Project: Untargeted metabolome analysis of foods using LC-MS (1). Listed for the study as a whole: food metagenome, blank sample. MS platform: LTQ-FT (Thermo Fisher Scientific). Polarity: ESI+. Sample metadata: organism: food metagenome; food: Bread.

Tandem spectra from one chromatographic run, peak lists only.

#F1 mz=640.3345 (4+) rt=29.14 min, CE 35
mass/charge,rel_int
579.1259,158
582.1140,99
586.6562,393
595.6402,72
603.2028,115
627.2715,157
737.6219,85
788.0806,99
803.7863,184
1937.1511,198
1952.1703,76
1956.9449,150
1960.9465,171
1973.4904,999
1981.1604,81
1986.0172,75
1992.6564,69
1999.9905,585

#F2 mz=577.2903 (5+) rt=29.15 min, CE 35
mass/charge,rel_int
672.4259,174
857.6668,160
1902.5710,158
1915.2853,142
1930.6068,264
1931.9254,218
1941.9078,251
1948.6903,385
1952.0836,744
1952.8263,294
1961.8951,999
1965.7238,180
1968.4159,176
1973.6154,603
1977.9407,211
1986.5686,576
1990.3777,192
1994.0172,153

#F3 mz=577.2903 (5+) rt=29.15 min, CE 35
mass/charge,rel_int
489.3342,141
651.9125,117
689.0032,127
760.3278,104
1697.6594,99
1836.9144,124
1853.6918,137
1899.0070,470
1901.3534,97
1956.9011,237
1960.3959,144
1971.1829,999
1972.4905,110
1979.4749,290
1991.7020,521
1993.6268,377
1994.3239,149
1997.3464,986

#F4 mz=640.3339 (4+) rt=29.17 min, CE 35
mass/charge,rel_int
582.3388,426
586.5932,862
603.0837,283
627.2230,436
737.8736,309
787.9280,266
799.8672,421
809.9619,302
1918.1410,999
1954.7506,658
1962.0944,747
1975.4381,320
1984.6942,256
1987.0238,312
1994.3724,284
1996.1718,306
1999.2242,618
1999.9540,419

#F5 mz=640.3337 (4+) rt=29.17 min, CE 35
mass/charge,rel_int
579.0297,358
582.1180,344
586.5656,783
607.6506,208
627.2924,229
722.5926,205
737.9276,324
781.6503,247
793.7510,402
803.7079,344
1910.4830,273
1930.8578,744
1941.8636,675
1968.1238,321
1990.9128,999
1994.9763,300
1996.9056,580
1997.6287,205

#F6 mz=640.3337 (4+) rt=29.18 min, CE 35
mass/charge,rel_int
579.0786,452
582.2281,260
586.7576,999
595.7440,257
603.1388,173
607.6906,166
627.0524,416
627.7774,253
656.5790,184
685.1390,335
722.8138,175
737.7063,284
760.6025,154
787.8084,236
799.8231,212
803.7426,419
804.3731,284
809.9544,341

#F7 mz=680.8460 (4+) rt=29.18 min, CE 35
mass/charge,rel_int
614.7469,148
622.8182,198
627.2101,380
636.2725,273
640.8062,252
643.8016,201
663.1009,467
667.7667,742
727.1836,142
738.9009,149
851.7015,244
857.8383,285
863.9667,197
1975.3358,445
1988.1443,397
1993.5120,145
1994.9607,384
1995.9354,999

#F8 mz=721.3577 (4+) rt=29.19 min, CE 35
mass/charge,rel_int
663.2429,204
671.9380,185
676.7258,213
681.1036,105
684.1642,210
699.2124,118
703.7145,567
708.2271,999
895.7017,107
901.8621,123
905.8428,151
907.7371,146
1940.6105,318
1941.7483,126
1944.5779,230
1986.7948,201
1988.4532,162
1998.0497,105

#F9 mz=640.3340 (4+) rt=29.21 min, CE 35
mass/charge,rel_int
559.6423,297
579.1596,499
582.5308,311
586.5698,999
591.2003,206
595.4811,333
603.1550,194
622.9153,198
627.2700,418
684.9135,319
722.7433,265
737.7403,294
793.7483,240
797.7869,323
803.8132,627
809.9892,296
1920.5725,381
1939.3505,191

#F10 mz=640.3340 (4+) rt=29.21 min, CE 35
mass/charge,rel_int
579.3670,357
586.7840,537
600.1324,330
622.5595,385
722.5831,394
728.1461,303
737.6951,651
760.6847,296
799.6741,444
803.6146,595
809.7735,505
1938.8077,999
1941.1298,339
1945.5072,675
1959.6136,294
1976.3876,380
1981.9413,402
1985.0867,362

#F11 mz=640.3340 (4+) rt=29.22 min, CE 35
mass/charge,rel_int
579.0851,474
582.2711,314
586.6800,999
595.6000,174
622.8818,181
627.2652,453
631.6735,246
684.9357,215
722.6093,208
737.5789,171
760.8181,273
788.2823,174
793.9644,251
798.2518,180
799.6422,335
803.9473,597
809.7514,218
1993.0497,214

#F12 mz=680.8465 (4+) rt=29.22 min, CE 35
mass/charge,rel_int
627.1528,348
636.0496,184
636.7326,167
639.2444,156
643.9232,155
648.2209,239
658.7059,244
663.2374,381
667.7426,999
845.9440,210
847.8563,183
857.8712,443
1787.9519,168
1890.7374,181
1912.8988,169
1946.9139,290
1986.7423,151
1988.7844,177

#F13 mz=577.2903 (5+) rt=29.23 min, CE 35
mass/charge,rel_int
538.0823,326
542.6418,302
563.2572,479
565.9255,537
566.9001,999
599.5915,505
647.7847,322
651.5485,264
672.2754,200
677.0443,208
681.1238,752
684.1212,599
688.7367,761
717.1305,209
760.2379,343
766.0967,470
1976.4894,232
1998.9226,380

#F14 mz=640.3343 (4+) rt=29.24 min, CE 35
mass/charge,rel_int
559.5184,222
578.9976,391
582.2097,496
586.5563,958
603.0602,272
622.5702,267
627.2111,833
684.9949,356
722.6065,300
728.5943,274
737.6561,598
760.7143,329
787.6425,261
793.7510,389
797.7486,334
799.7785,429
803.7189,999
809.5567,418

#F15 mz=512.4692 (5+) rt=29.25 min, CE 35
mass/charge,rel_int
457.1327,259
461.4140,237
489.2573,751
493.7480,639
498.4459,405
502.0444,999
570.7443,221
586.0370,244
603.0359,894
603.8024,341
607.5706,635
631.9382,230
646.0698,216
652.1164,874
657.9561,804
1933.5216,210
1947.2513,397
1958.1305,262

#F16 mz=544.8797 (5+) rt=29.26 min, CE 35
mass/charge,rel_int
489.3498,275
497.6564,358
502.0802,239
529.8300,369
530.6679,223
534.5054,999
586.9093,256
607.3552,273
639.2919,293
643.6467,842
648.1419,757
656.8167,364
699.9269,173
705.7703,286
706.3738,208
711.9383,372
1976.2430,457
1989.5388,568

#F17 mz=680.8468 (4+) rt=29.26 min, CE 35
mass/charge,rel_int
627.2798,233
643.8406,262
663.3442,439
667.3007,233
667.9599,843
776.9605,182
847.7358,173
851.7199,258
853.9117,228
857.6950,276
1882.9091,256
1936.0919,184
1962.8572,172
1980.2615,999
1984.4944,426
1994.7098,336
1998.2371,373
1999.9403,740

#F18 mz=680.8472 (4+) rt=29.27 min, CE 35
mass/charge,rel_int
640.4661,154
643.5638,176
663.2185,391
667.8524,700
669.4694,131
776.8500,221
802.6434,131
851.7976,135
853.5414,165
857.7452,187
1883.6713,218
1891.8279,999
1894.4017,270
1905.6073,163
1922.7235,157
1990.1940,201
1998.7899,281
1999.8563,198

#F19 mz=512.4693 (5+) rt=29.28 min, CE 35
mass/charge,rel_int
456.9041,224
461.4951,397
489.2628,834
493.7056,478
498.3983,231
502.1171,999
518.6042,157
570.9270,218
598.4962,249
600.0339,233
603.1890,846
607.5631,897
645.8701,237
652.0817,582
658.0009,935
690.9912,168
1968.2731,633
1987.8669,195

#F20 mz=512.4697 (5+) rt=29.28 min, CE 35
mass/charge,rel_int
461.4614,361
489.3408,755
493.7946,606
502.0555,815
542.9058,215
570.8066,295
585.9240,193
598.6501,385
603.0933,894
607.7252,731
608.7707,187
645.8081,241
652.1140,639
657.6693,208
658.3145,999
1869.8372,228
1917.6285,281
1978.6183,190

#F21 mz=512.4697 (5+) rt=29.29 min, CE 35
mass/charge,rel_int
456.9011,255
461.4766,237
489.2589,909
493.6776,552
498.4494,341
500.0678,253
501.9868,751
518.5352,303
595.5883,226
600.0201,218
603.0296,721
607.5627,813
645.8926,289
651.9982,575
657.9225,999
1958.6824,225
1981.3990,386
1999.0641,219

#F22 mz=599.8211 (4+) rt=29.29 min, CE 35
mass/charge,rel_int
567.1840,265
579.0410,159
582.4162,491
586.6249,999
590.9749,191
631.0262,184
637.0030,278
668.7560,426
674.6724,343
706.6182,165
712.7318,242
737.5511,149
749.8073,968
755.9586,675
1911.2067,174
1957.3654,151
1982.1443,175
1994.1849,154

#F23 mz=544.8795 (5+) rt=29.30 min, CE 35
mass/charge,rel_int
489.3316,248
490.4316,152
502.0123,298
529.5983,318
530.3996,164
534.4218,999
559.4437,195
586.7276,206
587.8222,161
615.7432,179
631.7023,151
639.1508,154
643.7528,515
648.2083,993
656.8487,195
706.1197,384
712.0539,490
744.9545,200

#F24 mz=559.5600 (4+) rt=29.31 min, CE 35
mass/charge,rel_int
431.8746,44
489.2025,40
507.0681,33
522.1974,36
526.7205,138
549.9550,65
550.6455,41
583.1100,425
620.7697,405
647.3017,55
658.7960,274
695.7851,55
701.8331,999
1904.2084,36
1988.4144,32
1999.2855,66

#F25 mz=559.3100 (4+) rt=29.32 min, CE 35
mass/charge,rel_int
431.9073,65
506.8478,31
526.5916,184
546.4557,44
550.0582,62
551.1415,65
583.0023,322
620.7388,427
647.1664,65
658.6894,367
695.8794,60
701.7521,999
1904.2899,50
1907.9519,124
1947.6625,53
1992.7268,82

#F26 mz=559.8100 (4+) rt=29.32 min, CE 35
mass/charge,rel_int
431.7682,60
526.6293,152
550.1049,69
551.0456,101
582.9606,263
583.6804,113
620.9197,468
658.7339,256
659.6242,31
695.8647,51
701.8586,999
1921.5056,138
1975.8157,53
1987.0916,240
1999.2819,49

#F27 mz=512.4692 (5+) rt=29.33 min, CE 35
mass/charge,rel_int
456.9127,173
461.4641,409
489.3729,684
493.7357,622
498.5555,264
502.0725,999
570.6961,173
598.7276,302
600.2791,178
603.2565,898
607.6227,977
614.9783,232
645.9999,230
652.0422,706
657.9568,942
684.9044,166
1966.3036,247
1973.7743,387

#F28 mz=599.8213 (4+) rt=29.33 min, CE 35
mass/charge,rel_int
562.5668,254
567.1274,259
579.1714,186
582.4075,371
586.1873,243
586.8255,904
591.4041,204
630.9545,370
637.0582,477
668.7888,388
674.7686,418
706.8518,296
712.6899,223
737.6870,374
743.8882,299
749.7963,924
755.8400,999
1916.0948,440

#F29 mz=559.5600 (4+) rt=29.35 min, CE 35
mass/charge,rel_int
431.7256,57
506.8353,46
526.6260,273
549.9229,62
550.7960,131
583.0678,617
620.7946,528
658.7370,554
696.1234,49
701.7131,999
702.3185,355
1931.4166,229
1933.6003,285
1938.6630,230
1969.5886,78
1980.5961,71
1982.4402,63
1996.7335,84

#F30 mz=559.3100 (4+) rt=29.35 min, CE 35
mass/charge,rel_int
431.8660,61
507.0121,40
526.4911,135
543.9631,37
549.9532,56
550.9058,55
582.9883,370
620.6703,412
647.2598,35
658.7708,267
695.7460,35
701.7372,999
1873.3744,52
1992.8969,30

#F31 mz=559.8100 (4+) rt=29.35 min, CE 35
mass/charge,rel_int
431.9171,51
506.9680,33
526.6844,166
546.5865,36
549.9265,69
550.9777,106
583.1075,439
620.8192,413
658.6188,236
659.3922,81
695.6905,32
701.8953,999
1962.4474,47

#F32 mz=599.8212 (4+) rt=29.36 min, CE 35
mass/charge,rel_int
559.5323,93
562.6171,193
567.1454,288
579.1155,167
582.4039,293
586.8536,656
591.3564,110
631.0212,271
637.0518,384
668.8148,280
674.7413,446
706.7271,215
712.7221,272
737.7220,217
743.8471,256
749.7908,699
755.7923,999
1989.2218,100

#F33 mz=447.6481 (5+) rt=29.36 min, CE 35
mass/charge,rel_int
380.4949,236
412.6969,577
430.5508,111
433.0957,101
435.2308,98
437.3684,999
489.2947,316
507.0110,237
522.0798,262
526.5571,557
544.3907,126
549.9317,939
550.8575,94
555.3065,120
583.0219,161
620.6177,150
1789.3861,116
1979.2753,103

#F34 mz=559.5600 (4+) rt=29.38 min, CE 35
mass/charge,rel_int
431.7933,66
526.6609,176
550.1368,66
550.9479,81
583.0536,444
620.7719,456
647.2466,31
658.6830,299
695.8937,63
701.8276,999
1931.7714,52
1943.1410,46
1954.5707,32

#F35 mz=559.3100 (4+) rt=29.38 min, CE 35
mass/charge,rel_int
431.8407,62
506.9283,37
526.6331,154
549.9371,66
550.9728,43
583.0227,367
620.7164,347
658.6769,330
695.6953,37
701.7521,999
1946.8014,102
1958.0101,31
1999.6609,47

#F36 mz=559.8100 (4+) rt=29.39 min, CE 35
mass/charge,rel_int
431.8123,61
506.8895,46
526.6547,154
550.1167,81
551.0173,103
582.9908,296
583.7646,75
620.8144,382
658.8320,403
695.8113,52
701.8636,999
1957.2206,41
1965.3607,86
1981.0365,33
1983.5090,41

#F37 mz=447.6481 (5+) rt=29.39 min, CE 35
mass/charge,rel_int
380.5101,192
412.7413,438
430.4992,130
437.4165,908
489.2619,210
490.0462,127
494.2629,102
507.0210,207
522.0532,280
526.6265,574
544.4958,87
550.0361,999
583.1425,143
620.7276,107
658.7817,91
1933.4650,90
1970.7606,398
1998.6310,102

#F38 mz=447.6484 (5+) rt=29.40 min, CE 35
mass/charge,rel_int
380.4850,255
412.6365,517
430.4954,96
433.0987,97
437.3707,894
489.2874,281
494.1165,143
506.8307,260
522.2245,296
526.5114,629
549.8992,999
583.1442,134
620.8100,113
1931.5247,119
1985.5774,102
1986.5089,95
1991.0309,232
1993.7023,123

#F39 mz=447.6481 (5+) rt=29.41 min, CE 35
mass/charge,rel_int
380.4410,174
412.7804,454
430.5487,114
437.4435,891
489.2807,237
490.1977,73
494.3235,81
507.0287,154
522.1646,211
526.6102,642
544.3796,87
550.0544,999
555.2464,117
583.0696,234
588.3019,77
620.8770,139
658.7571,138
1975.1852,87

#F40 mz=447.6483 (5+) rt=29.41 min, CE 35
mass/charge,rel_int
380.4070,219
412.6742,441
430.3960,140
437.3708,999
469.9593,87
489.3392,254
494.2791,82
506.8712,182
522.0685,289
526.5173,622
549.9394,944
555.3427,112
577.0810,104
582.9410,190
620.6841,161
658.7098,136
1983.8792,250
1989.4581,127

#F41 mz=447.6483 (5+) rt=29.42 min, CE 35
mass/charge,rel_int
380.5421,303
412.7497,579
430.5886,137
433.0830,91
437.5265,994
470.0175,81
489.2745,197
494.2633,66
506.9429,174
522.3122,242
526.6171,549
549.9265,999
550.5526,234
555.4011,111
583.1503,193
620.7600,112
1966.3224,92
1980.8850,68

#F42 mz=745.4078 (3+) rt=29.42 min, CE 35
mass/charge,rel_int
647.2184,309
658.6707,243
695.9368,141
701.8447,999
728.3853,72
734.2982,900
824.3259,66
873.9161,350
874.7953,78
930.3691,420
931.4096,99
942.4387,71
982.8562,77
987.3510,177
1052.0105,118
1923.0216,123
1946.5076,66
1964.2296,168

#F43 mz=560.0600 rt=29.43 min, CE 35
mass/charge,rel_int
243.9866,107
359.3478,74
376.2021,161
431.7911,365
454.4437,83
463.4255,76
472.2225,145
489.2975,229
494.5135,156
506.8323,362
507.5964,107
522.5838,177
526.5563,999
527.2982,230
543.9310,98
546.5134,253
550.1065,549
551.0514,917

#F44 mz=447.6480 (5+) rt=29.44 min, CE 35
mass/charge,rel_int
380.4203,152
412.7872,366
430.6694,72
431.7686,82
437.4265,731
489.2574,200
494.4681,62
507.0113,131
521.5902,59
522.2551,150
526.5792,564
550.0774,999
583.0209,117
620.7277,114
658.6248,81
1983.4667,86
1984.6233,73
1994.9037,82

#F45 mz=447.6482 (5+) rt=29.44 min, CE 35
mass/charge,rel_int
380.4763,277
412.7385,559
430.5027,110
433.2297,73
437.4879,999
469.7390,84
489.2732,220
490.3086,75
506.8327,156
522.1824,209
526.6363,605
550.0287,941
555.3334,84
583.1606,155
620.7874,133
1915.9261,173
1941.4481,79
1993.9469,190

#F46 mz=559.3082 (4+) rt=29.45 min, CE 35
mass/charge,rel_int
431.8313,37
526.6035,142
550.0471,73
551.0408,101
583.1037,384
620.6727,281
621.3825,97
658.5443,128
659.2706,177
695.8614,47
701.9167,999
1942.0779,50

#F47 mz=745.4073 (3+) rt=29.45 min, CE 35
mass/charge,rel_int
620.6557,87
647.2430,382
658.7333,182
696.0222,195
701.8328,999
728.5525,114
734.2183,714
734.9496,96
824.3730,141
873.8823,403
930.4664,457
942.5056,78
982.6538,101
987.4095,256
991.7652,102
1052.1877,165
1972.4596,436
1988.7498,161

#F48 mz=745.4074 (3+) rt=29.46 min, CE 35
mass/charge,rel_int
489.0873,72
620.7055,115
647.1735,360
658.7736,188
695.9347,155
701.7509,999
728.3787,96
730.5767,72
734.2156,677
824.4016,184
873.8393,462
930.3845,514
942.4751,115
982.8414,88
987.4678,210
991.3657,139
1051.8401,156
1939.0511,127

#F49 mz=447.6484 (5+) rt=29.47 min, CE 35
mass/charge,rel_int
380.4341,291
412.7294,481
430.6058,131
437.4804,999
489.3443,248
506.8499,151
522.1611,245
526.6014,451
544.1733,103
550.1699,891
555.2286,83
583.1444,204
620.8765,133
1969.9382,295
1980.4310,138
1983.9291,169
1986.6969,91
1998.2400,83

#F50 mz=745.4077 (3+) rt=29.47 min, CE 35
mass/charge,rel_int
647.2624,263
658.7417,92
695.8741,209
701.8484,992
728.5483,90
734.2680,999
824.2586,146
873.8559,415
930.1230,202
930.7984,259
987.1545,96
987.7944,171
991.2632,96
1051.8396,109
1962.0953,88
1988.0437,185
1991.7449,96
1999.1122,242

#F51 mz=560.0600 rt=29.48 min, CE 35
mass/charge,rel_int
243.9940,51
358.3857,55
359.2158,85
376.2875,110
431.8116,301
463.3110,56
472.1600,196
489.2059,140
490.3351,47
494.6738,68
506.9498,196
522.1537,73
526.6996,999
542.1252,51
543.6083,100
546.9523,92
549.8893,325
550.8998,767

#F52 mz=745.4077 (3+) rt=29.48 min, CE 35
mass/charge,rel_int
647.1938,324
658.8415,162
695.8929,179
701.7675,999
728.3508,124
734.1918,895
824.2366,97
873.5757,249
874.2253,140
930.3655,430
982.7439,123
987.5085,251
1051.8838,159
1967.3741,316
1973.9799,165
1976.5773,113
1983.6407,371
1992.4845,367

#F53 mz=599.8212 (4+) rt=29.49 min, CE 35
mass/charge,rel_int
561.0210,94
562.5280,80
567.1052,310
579.1577,69
582.3572,141
586.7782,508
591.0201,166
630.9975,169
637.0317,392
668.7375,167
674.7637,441
701.6771,71
712.6957,377
737.7048,121
743.7476,99
749.6945,459
755.7632,999
1991.3341,144

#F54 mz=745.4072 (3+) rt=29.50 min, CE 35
mass/charge,rel_int
489.1514,70
620.7403,83
647.1555,308
658.6841,206
695.9022,186
701.7923,999
728.2978,97
734.2222,766
824.2636,115
873.8749,417
930.4519,420
942.4330,86
982.9014,113
987.4255,226
991.3923,109
1052.3193,71
1985.7050,91
1998.9919,64

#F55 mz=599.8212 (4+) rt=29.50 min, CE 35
mass/charge,rel_int
485.9427,80
562.7256,121
567.1185,249
582.4412,131
586.5731,183
587.1786,214
591.1711,110
630.9434,154
637.0378,493
668.6386,131
674.6618,446
706.7270,119
712.7275,296
737.6771,74
743.7693,188
749.7015,469
755.7950,999
1993.5959,152

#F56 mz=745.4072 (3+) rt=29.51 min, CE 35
mass/charge,rel_int
647.2430,242
658.8245,170
695.8824,181
701.8333,999
728.4533,77
734.0129,328
734.7104,384
824.5624,121
873.8696,288
874.7336,152
930.3941,293
931.3619,125
987.1182,99
987.7922,87
991.4772,122
1051.7759,83
1983.3954,367
1992.5417,124

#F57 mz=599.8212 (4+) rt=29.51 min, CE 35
mass/charge,rel_int
562.6025,146
567.2531,240
579.3269,120
582.8688,105
586.8141,567
591.3911,415
630.8990,185
637.0228,391
669.1257,124
674.7647,532
706.7051,174
712.8598,484
743.7586,97
749.7431,428
750.5212,116
755.8574,999
756.6174,139
1960.2516,347

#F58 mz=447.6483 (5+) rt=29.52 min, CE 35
mass/charge,rel_int
380.5890,269
412.7735,512
430.5747,155
435.3156,84
437.4828,999
489.2392,227
490.3398,79
494.4061,105
507.0998,151
522.1671,231
526.6640,794
544.5128,70
549.9501,734
550.5919,215
551.3974,67
555.3984,111
583.1484,143
620.8061,144

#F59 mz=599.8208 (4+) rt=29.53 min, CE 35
mass/charge,rel_int
485.9268,68
562.5506,162
567.0283,241
579.0085,67
582.2391,158
586.7296,475
591.1227,72
630.9943,169
636.9362,410
668.5910,108
674.6544,442
706.7659,101
712.7164,360
737.6653,70
743.7338,112
749.6255,359
755.7113,999
1959.3658,138

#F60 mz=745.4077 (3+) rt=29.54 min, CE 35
mass/charge,rel_int
489.1594,65
647.2465,315
659.2952,76
695.8514,93
701.8572,999
734.1534,615
734.9792,167
824.2557,87
873.9285,284
874.7415,65
930.1116,163
931.0261,252
987.1008,130
987.7774,119
991.5782,97
1977.6632,102
1987.4342,118
1997.5721,93

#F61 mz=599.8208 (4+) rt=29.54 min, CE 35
mass/charge,rel_int
561.1168,108
567.2108,246
582.5632,180
586.8397,599
591.3536,237
631.1652,173
637.1348,601
668.8123,215
674.6301,438
675.2775,230
706.6403,122
712.5118,168
713.1135,356
743.9424,147
749.6610,333
750.3430,210
755.6835,999
756.3399,479

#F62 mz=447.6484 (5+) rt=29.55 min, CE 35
mass/charge,rel_int
380.5738,196
412.7454,459
430.4888,122
432.1071,63
433.0695,67
435.4737,64
437.4441,999
489.2835,245
494.4935,86
506.9801,118
522.1347,222
526.6392,603
544.1526,63
550.1634,813
555.4401,73
583.0474,107
620.7073,101
1997.3712,305

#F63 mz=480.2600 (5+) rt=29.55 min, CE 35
mass/charge,rel_int
413.9324,79
420.9660,244
453.1708,483
454.0336,89
466.4515,186
467.7265,100
469.5820,468
471.0390,104
489.2855,89
523.8670,115
560.9478,94
562.5672,221
567.2500,592
598.0159,127
604.0322,999
636.8903,140
674.7134,74
1944.0262,86

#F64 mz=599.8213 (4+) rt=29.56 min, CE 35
mass/charge,rel_int
485.8934,50
562.4467,86
567.0697,117
567.7404,50
582.2803,94
586.9116,412
591.1932,192
631.0054,125
637.0991,411
668.6903,94
674.7608,402
707.3616,43
712.7755,315
737.8118,90
743.7896,76
749.8361,348
755.9006,999
1996.1949,226

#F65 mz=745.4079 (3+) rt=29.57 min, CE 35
mass/charge,rel_int
647.3642,818
658.6452,177
695.9277,267
701.5197,646
702.1841,999
728.4655,257
733.9062,744
734.6242,648
873.9153,666
874.7716,170
930.4816,735
942.3931,176
987.4125,304
991.7867,188
1943.5442,219
1954.3699,227
1980.3177,215
1991.4860,414

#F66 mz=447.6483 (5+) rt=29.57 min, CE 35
mass/charge,rel_int
380.4839,270
412.7506,432
430.4438,118
437.4314,999
438.3660,74
469.9614,95
489.2623,230
494.3182,104
506.9153,110
522.0456,243
526.6108,566
550.1249,815
555.4045,148
582.9311,126
620.7332,83
1968.6542,208
1984.9869,82
1992.5834,412

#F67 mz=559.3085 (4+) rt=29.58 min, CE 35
mass/charge,rel_int
431.8525,53
507.0388,35
526.8464,123
550.1778,54
551.1740,165
583.2405,373
620.7644,281
621.3784,139
658.3668,36
659.0184,234
695.9838,31
701.9803,999
1986.8274,40

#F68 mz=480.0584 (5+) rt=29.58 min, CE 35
mass/charge,rel_int
420.8632,235
448.7839,166
453.1363,312
466.3817,137
467.7394,97
469.0761,143
469.7930,284
470.9930,151
489.1696,91
534.8323,171
560.9453,121
562.6548,259
567.1096,600
598.1772,183
604.0721,999
637.3732,94
674.8110,107
1971.5406,109

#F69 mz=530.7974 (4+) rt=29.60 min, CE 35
mass/charge,rel_int
431.7528,41
437.4180,30
465.6237,77
494.4960,182
519.8400,79
522.1940,32
549.9907,79
583.0777,660
620.7393,999
658.4478,184
659.1138,474
1961.7721,35
1988.9393,38
1993.8601,31
1994.8494,151

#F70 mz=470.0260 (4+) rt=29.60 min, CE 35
mass/charge,rel_int
412.7118,85
430.4128,45
437.4463,222
438.4133,31
498.2865,43
506.8535,31
526.6893,594
549.9242,557
554.3884,72
558.6555,37
559.2626,47
582.9641,999
583.8092,35
640.7104,43

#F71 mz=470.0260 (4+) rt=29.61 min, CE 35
mass/charge,rel_int
412.6988,65
430.5861,74
437.4821,267
454.9940,33
498.4302,44
526.7662,470
549.9955,504
554.5021,51
558.9534,32
583.0700,999

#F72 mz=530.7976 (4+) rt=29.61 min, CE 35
mass/charge,rel_int
262.1736,39
431.9841,53
437.4586,80
465.6837,67
494.4567,202
519.7589,66
550.0185,94
582.9750,656
614.7682,33
620.6636,999
658.7619,659
1939.2968,77
1956.2194,42
1960.8470,224
1967.8939,76
1980.1458,55

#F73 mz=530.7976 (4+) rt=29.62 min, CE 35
mass/charge,rel_int
262.1521,66
431.8565,48
437.4910,74
465.8067,60
494.5001,311
506.9951,45
519.6596,81
522.2877,92
550.0173,162
583.1149,956
620.6751,999
621.2754,460
658.6302,622
659.3267,299
1934.5636,50
1966.1337,144
1987.0105,109
1995.9050,58

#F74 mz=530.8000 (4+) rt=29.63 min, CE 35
mass/charge,rel_int
262.1498,41
431.7968,44
465.7015,45
494.3550,279
506.9376,34
519.6296,97
522.4225,41
549.8278,61
583.0187,639
620.7200,999
658.7426,656
1934.8109,39
1941.1532,78
1962.1278,61
1985.2926,33
1994.5754,80
1997.7991,49
1999.8756,61
